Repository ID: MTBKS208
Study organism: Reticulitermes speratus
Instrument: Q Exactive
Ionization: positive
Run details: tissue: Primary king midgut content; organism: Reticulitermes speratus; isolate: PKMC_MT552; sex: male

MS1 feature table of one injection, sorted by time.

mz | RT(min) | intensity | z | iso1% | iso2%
251.2005 | 25.80 | 3.9e4 | - | - | -
222.1125 | 25.80 | 3.7e4 | - | - | -
608.3857 | 25.83 | 9.9e4 | - | - | -
423.2752 | 25.83 | 9.1e4 | 2 | 81 | -
652.4116 | 25.83 | 8.8e4 | - | - | -
468.3043 | 25.83 | 6.5e4 | - | - | -
458.2749 | 25.83 | 6.3e4 | - | - | -
285.9690 | 25.83 | 6.2e4 | - | - | -
327.9191 | 25.83 | 5.9e4 | - | - | -
302.9335 | 25.83 | 4.7e4 | - | - | -
494.2500 | 25.83 | 4.4e4 | - | - | -
290.9124 | 25.83 | 4.2e4 | - | - | -
322.8686 | 25.83 | 3.7e4 | - | - | -
401.2621 | 25.87 | 9.5e4 | - | - | -
487.2876 | 25.87 | 8.9e4 | - | - | -
574.2432 | 25.87 | 7.1e4 | - | - | -
337.3445 | 25.87 | 5.9e4 | - | - | -
332.2796 | 25.87 | 5.7e4 | - | - | -
343.1645 | 25.87 | 5.4e4 | - | - | -
490.3176 | 25.87 | 5.1e4 | - | - | -
252.9971 | 25.87 | 4.4e4 | - | - | -
433.2143 | 25.87 | 4.4e4 | - | - | -
245.1748 | 25.87 | 4.0e4 | - | - | -
437.2696 | 25.90 | 9.9e4 | - | - | -
500.4259 | 25.90 | 9.7e4 | - | - | -
383.3997 | 25.90 | 9.1e4 | - | - | -
686.2021 | 25.90 | 8.3e4 | - | - | -
225.1021 | 25.90 | 7.7e4 | - | - | -
295.9564 | 25.90 | 7.5e4 | - | - | -
296.2945 | 25.90 | 7.2e4 | - | - | -
533.3407 | 25.90 | 7.1e4 | 2 | 58 | -
330.0083 | 25.90 | 6.3e4 | - | - | -
436.1798 | 25.90 | 5.9e4 | - | - | -
696.4372 | 25.90 | 5.9e4 | - | - | -
688.5364 | 25.90 | 5.3e4 | - | - | -
366.8657 | 25.90 | 5.3e4 | - | - | -
342.9624 | 25.90 | 4.7e4 | - | - | -
240.2322 | 25.90 | 4.5e4 | - | - | -
350.0599 | 25.90 | 3.9e4 | - | - | -
327.9040 | 25.90 | 3.2e4 | - | - | -
613.1827 | 25.93 | 5.7e4 | - | - | -
249.1849 | 25.93 | 4.4e4 | - | - | -
271.9163 | 25.96 | 5.1e4 | - | - | -
499.2053 | 25.96 | 4.6e4 | - | - | -
269.0630 | 25.99 | 4.4e4 | - | - | -
240.9302 | 26.03 | 2.1e4 | - | - | -
338.9071 | 26.07 | 2.6e4 | - | - | -
512.3306 | 26.07 | 2.3e4 | - | - | -
381.8410 | 26.07 | 2.2e4 | - | - | -
459.2699 | 26.10 | 2.1e4 | - | - | -
735.4812 | 26.12 | 3.3e4 | - | - | -
916.5689 | 26.12 | 3.0e4 | - | - | -
373.9629 | 26.12 | 2.5e4 | - | - | -
222.1700 | 26.15 | 2.2e4 | - | - | -
704.4584 | 26.17 | 3.2e4 | - | - | -
719.5071 | 26.17 | 3.2e4 | 1 | 59 | -
570.4577 | 26.17 | 3.1e4 | - | - | -
312.3259 | 26.19 | 4.9e4 | - | - | -
553.4729 | 26.19 | 3.1e4 | - | - | -
464.4311 | 26.19 | 2.1e4 | - | - | -
465.3772 | 26.22 | 2.2e4 | - | - | -
241.1224 | 26.22 | 2.0e4 | - | - | -
242.0348 | 26.25 | 5.5e4 | - | - | -
378.9778 | 26.25 | 3.4e4 | - | - | -
300.0240 | 26.25 | 2.0e4 | - | - | -
437.3457 | 26.25 | 2.0e4 | - | - | -
532.4343 | 26.29 | 4.9e4 | - | - | -
700.5364 | 26.29 | 2.1e4 | - | - | -
687.4810 | 26.33 | 5.1e4 | - | - | -
266.9380 | 26.33 | 4.6e4 | - | - | -
227.0162 | 26.33 | 2.1e4 | - | - | -
742.5833 | 26.36 | 3.2e4 | - | - | -
784.4903 | 26.36 | 2.2e4 | - | - | -
447.2303 | 26.36 | 2.2e4 | - | - | -
226.0121 | 26.36 | 2.1e4 | - | - | -
881.5586 | 26.38 | 2.8e4 | - | - | -
285.1540 | 26.38 | 2.3e4 | - | - | -
295.0036 | 26.41 | 7.1e4 | - | - | -
676.2977 | 26.41 | 2.4e4 | - | - | -
278.8931 | 26.41 | 2.2e4 | - | - | -
304.3052 | 26.41 | 2.1e4 | - | - | -
441.8884 | 26.43 | 2.5e4 | - | - | -
880.5557 | 26.46 | 4.9e4 | - | - | -
918.3726 | 26.46 | 3.3e4 | - | - | -
688.4838 | 26.46 | 2.6e4 | - | - | -
340.0631 | 26.46 | 2.4e4 | - | - | -
279.0322 | 26.46 | 2.2e4 | - | - | -
838.4768 | 26.48 | 9.1e4 | 1 | 78 | -
379.0975 | 26.48 | 2.2e4 | - | - | -
339.9040 | 26.50 | 4.4e4 | - | - | -
399.3469 | 26.50 | 3.6e4 | - | - | -
241.2037 | 26.50 | 3.1e4 | - | - | -
348.9219 | 26.50 | 2.6e4 | - | - | -
438.3790 | 26.50 | 2.6e4 | - | - | -
316.9865 | 26.53 | 2.5e4 | - | - | -
762.2188 | 26.53 | 2.5e4 | - | - | -
318.1532 | 26.56 | 2.3e4 | - | - | -
304.2663 | 26.59 | 4.8e4 | - | - | -
355.3682 | 26.62 | 2.2e4 | - | - | -
227.1640 | 26.67 | 2.2e4 | - | - | -
